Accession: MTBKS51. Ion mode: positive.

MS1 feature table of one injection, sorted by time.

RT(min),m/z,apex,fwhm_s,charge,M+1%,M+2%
0.72,100.025,7.2e1,4,-,-,-
0.72,572.819,7.1e1,3,-,-,-
0.72,385.912,7.0e1,3,-,-,-
0.72,267.925,6.6e1,4,-,-,-
0.72,105.004,6.6e1,4,-,-,-
0.72,224.907,6.3e1,3,-,-,-
0.72,222.907,6.3e1,4,-,-,-
0.72,658.837,6.2e1,3,-,-,-
0.72,110.266,5.6e1,3,-,-,-
0.72,466.851,5.0e1,3,-,-,-
0.72,543.858,4.9e1,3,-,-,-
0.72,686.796,4.8e1,3,-,-,-
0.72,512.866,4.7e1,3,-,-,-
0.72,241.996,4.3e1,3,-,-,-
0.72,514.867,4.1e1,3,-,-,-
0.72,525.893,3.9e1,3,-,-,-
0.72,110.312,3.6e1,3,-,-,-
0.73,202.972,1.3e2,4,-,-,-
0.73,414.876,9.1e1,4,-,-,-
0.73,410.918,8.6e1,4,-,-,-
0.73,269.943,6.7e1,3,-,-,-
0.73,270.945,6.4e1,3,-,-,-
0.73,123.040,6.3e1,4,-,-,-
0.73,284.922,4.8e1,2,-,-,-
0.73,151.953,4.7e1,5,-,-,-
0.73,130.021,3.9e1,3,-,-,-
0.73,297.939,3.6e1,3,-,-,-
0.73,482.828,3.5e1,4,-,-,-
0.73,153.951,3.2e1,4,-,-,-
0.74,238.885,6.8e1,4,-,-,-
0.74,129.024,4.6e1,3,-,-,-
0.74,255.938,3.7e1,4,-,-,-
0.79,1267.296,8.4e1,3,-,-,-
0.79,1188.306,7.6e1,2,-,-,-
0.80,294.842,1.4e2,3,-,-,-
0.80,616.654,1.1e2,5,-,-,-
0.80,207.892,1.1e2,3,-,-,-
0.80,1030.427,9.6e1,2,-,-,-
0.80,1178.340,8.2e1,2,-,-,-
0.80,1322.248,7.5e1,2,-,-,-
0.84,543.707,1.0e2,3,-,-,-
0.84,442.761,9.5e1,2,-,-,-
0.84,184.074,8.3e1,3,-,-,-
0.84,133.061,6.3e1,2,-,-,-
0.84,484.696,5.8e1,3,-,-,-
0.85,270.201,8.3e1,2,-,-,-
0.85,131.056,6.6e1,2,-,-,-
0.85,104.357,1.3e2,2,-,-,-
0.85,105.113,1.2e2,4,-,-,-
0.85,104.402,8.5e1,2,-,-,-
0.86,102.055,8.5e1,3,-,-,-
0.86,214.057,7.3e1,3,-,-,-
0.87,159.077,1.0e2,3,-,-,-
0.89,605.001,6.6e1,5,-,-,-
0.89,298.991,3.5e1,5,-,-,-
0.92,842.050,6.7e1,3,-,-,-
0.92,448.154,6.2e1,5,-,-,-
0.92,258.110,5.0e1,3,-,-,-
0.93,504.155,1.4e2,2,-,-,-
0.93,261.034,1.3e2,3,-,-,-
0.93,127.039,1.1e2,3,-,-,-
0.93,505.150,9.9e1,2,-,-,-
0.93,1102.131,8.0e1,3,-,-,-
0.93,145.052,8.0e1,3,-,-,-
0.93,536.020,6.8e1,3,-,-,-
0.93,885.009,6.4e1,2,-,-,-
0.93,638.041,6.1e1,4,-,-,-
0.93,343.116,6.0e1,3,-,-,-
0.93,1199.148,5.0e1,3,-,-,-
0.93,163.060,4.7e1,3,-,-,-
0.93,157.014,4.0e1,3,-,-,-
0.93,313.958,3.9e1,3,-,-,-
0.93,115.040,3.6e1,7,-,-,-
0.94,836.068,1.4e2,3,-,-,-
0.94,612.148,1.4e2,3,-,-,-
0.94,128.053,1.3e2,3,-,-,-
0.94,916.034,1.2e2,2,-,-,-
0.94,950.986,1.2e2,2,-,-,-
0.94,490.158,1.1e2,5,-,-,-
0.94,966.942,1.1e2,4,1,45,-
0.94,234.001,9.6e1,3,-,-,-
0.94,256.081,8.5e1,2,-,-,-
0.94,1103.118,7.8e1,2,-,-,-
0.94,129.059,7.1e1,4,-,-,-
0.94,613.140,6.9e1,3,-,-,-
0.94,968.960,6.9e1,3,1,72,-
0.94,124.039,6.8e1,2,-,-,-
0.94,348.063,6.8e1,3,-,-,-
0.94,238.037,5.6e1,2,-,-,-
0.94,249.037,4.6e1,6,-,-,-
0.94,133.059,4.2e1,4,-,-,-
0.94,545.102,4.2e1,3,-,-,-
0.94,460.027,4.1e1,3,-,-,-
0.94,134.047,3.9e1,6,-,-,-
0.94,189.040,3.6e1,12,-,-,-
0.95,491.963,1.2e2,4,-,-,-
0.95,337.084,7.3e1,6,-,-,-
0.95,184.025,6.4e1,4,-,-,-
0.95,871.030,4.7e1,3,-,-,-
0.96,499.943,1.3e2,3,-,-,-
0.96,516.987,8.2e1,4,-,-,-
0.96,649.885,5.1e1,2,-,-,-
0.96,129.017,3.9e1,3,-,-,-
0.97,230.989,1.1e2,7,-,-,-
0.97,175.116,8.5e1,9,-,-,-
0.98,494.998,5.4e1,9,-,-,-
0.99,174.889,3.7e1,4,-,-,-
0.99,460.197,3.5e1,5,-,-,-
1.00,118.086,1.0e2,6,-,-,-
1.00,277.025,6.2e1,12,-,-,-
1.01,491.969,4.7e1,15,-,-,-
1.10,229.959,5.9e1,6,-,-,-
1.18,162.023,4.1e1,4,-,-,-
1.18,310.085,1.1e2,5,-,-,-
1.19,233.057,5.0e1,5,-,-,-
1.20,229.952,7.5e1,5,-,-,-
1.20,129.019,5.2e1,9,-,-,-
1.20,131.035,3.9e1,11,-,-,-
1.21,405.976,6.8e1,5,-,-,-
1.22,340.077,4.8e1,3,-,-,-
1.22,256.078,4.4e1,5,-,-,-
1.22,233.054,4.2e1,5,-,-,-
1.23,124.040,5.1e1,4,-,-,-
1.23,256.083,5.3e1,5,-,-,-
1.25,158.960,3.9e1,3,-,-,-
1.26,340.070,3.9e1,6,-,-,-
1.28,731.099,7.2e1,4,-,-,-
1.28,461.981,5.6e1,2,-,-,-
1.28,384.029,4.1e1,3,-,-,-
1.28,769.058,3.4e1,3,-,-,-
1.29,477.944,1.4e2,3,1,19,41
1.29,118.032,6.0e1,3,-,-,-
1.30,348.065,9.2e1,3,-,-,-
1.31,307.075,3.5e1,3,-,-,-
1.32,277.030,6.8e1,5,-,-,-
1.32,358.092,5.4e1,5,-,-,-
1.32,205.031,3.9e1,4,-,-,-
1.35,128.952,3.8e1,26,-,-,-
1.36,169.034,7.4e1,4,-,-,-
1.36,491.968,4.1e1,4,-,-,-
1.37,130.969,4.4e1,5,-,-,-
1.38,158.003,3.7e1,23,-,-,-
1.39,277.026,5.6e1,4,-,-,-
1.40,143.960,3.3e1,9,-,-,-
1.40,362.006,3.9e1,7,-,-,-
1.42,150.058,9.6e1,7,-,-,-
1.42,346.040,5.0e1,9,-,-,-
1.42,180.050,3.7e1,7,-,-,-
1.43,668.069,4.1e1,7,-,-,-
1.43,155.977,3.5e1,6,-,-,-
1.44,615.156,1.1e2,5,1,30,-
1.44,340.075,1.1e2,8,-,-,-
1.44,133.032,6.5e1,6,-,-,-
1.44,251.064,5.3e1,5,-,-,-
1.45,162.022,1.1e2,8,-,-,-
1.45,233.056,1.3e2,6,-,-,-
1.45,308.514,9.7e1,5,-,-,-
1.45,799.025,6.7e1,5,1,47,-
1.45,308.591,5.9e1,4,-,-,-
1.45,290.080,4.4e1,4,-,-,-
1.46,783.066,9.4e1,6,-,-,-
1.46,251.067,5.6e1,4,-,-,-
1.46,800.038,3.9e1,4,1,56,-
1.47,665.159,1.3e2,6,-,-,-
1.47,798.026,6.6e1,4,-,-,-
1.48,746.114,1.4e2,6,-,-,-
1.48,665.147,1.4e2,5,-,-,-
1.48,664.100,1.1e2,6,-,-,-
1.48,783.073,9.1e1,6,-,-,-
1.48,1236.050,3.8e1,4,1,39,-
1.51,394.007,3.3e1,3,-,-,-
1.52,490.959,3.2e1,5,-,-,-
1.53,683.977,3.4e1,4,-,-,-
1.54,476.994,3.8e1,5,-,-,-
1.55,477.984,3.6e1,5,-,-,-
1.55,968.943,3.6e1,7,1,67,-
1.55,249.965,3.2e1,5,-,-,-
1.56,146.063,1.2e2,8,-,-,-
1.56,930.980,9.8e1,5,-,-,-
1.56,493.960,9.3e1,8,1,29,33
1.56,462.000,8.5e1,8,-,-,-
1.56,132.046,6.3e1,5,-,-,-
1.56,413.005,4.1e1,10,-,-,-
1.56,1365.018,4.1e1,4,-,-,-
1.56,477.996,4.0e1,6,-,-,-
1.56,915.026,3.5e1,5,-,-,-
1.56,197.050,1.4e2,7,-,-,-
1.56,899.034,1.3e2,5,1,37,43
1.56,875.069,1.1e2,4,1,29,31
1.56,275.999,7.4e1,6,-,-,-
1.56,325.070,6.3e1,6,1,23,-
1.56,128.056,5.3e1,5,-,-,-
1.56,460.020,4.4e1,4,-,-,-
1.56,946.020,4.1e1,6,-,-,-
1.56,380.075,3.5e1,7,-,-,-
1.57,438.045,1.1e2,6,1,23,20
1.57,382.049,7.6e1,9,-,-,-
1.57,685.991,6.4e1,6,-,-,-
1.57,489.967,3.4e1,5,-,-,-
1.60,129.039,4.7e1,3,-,-,-
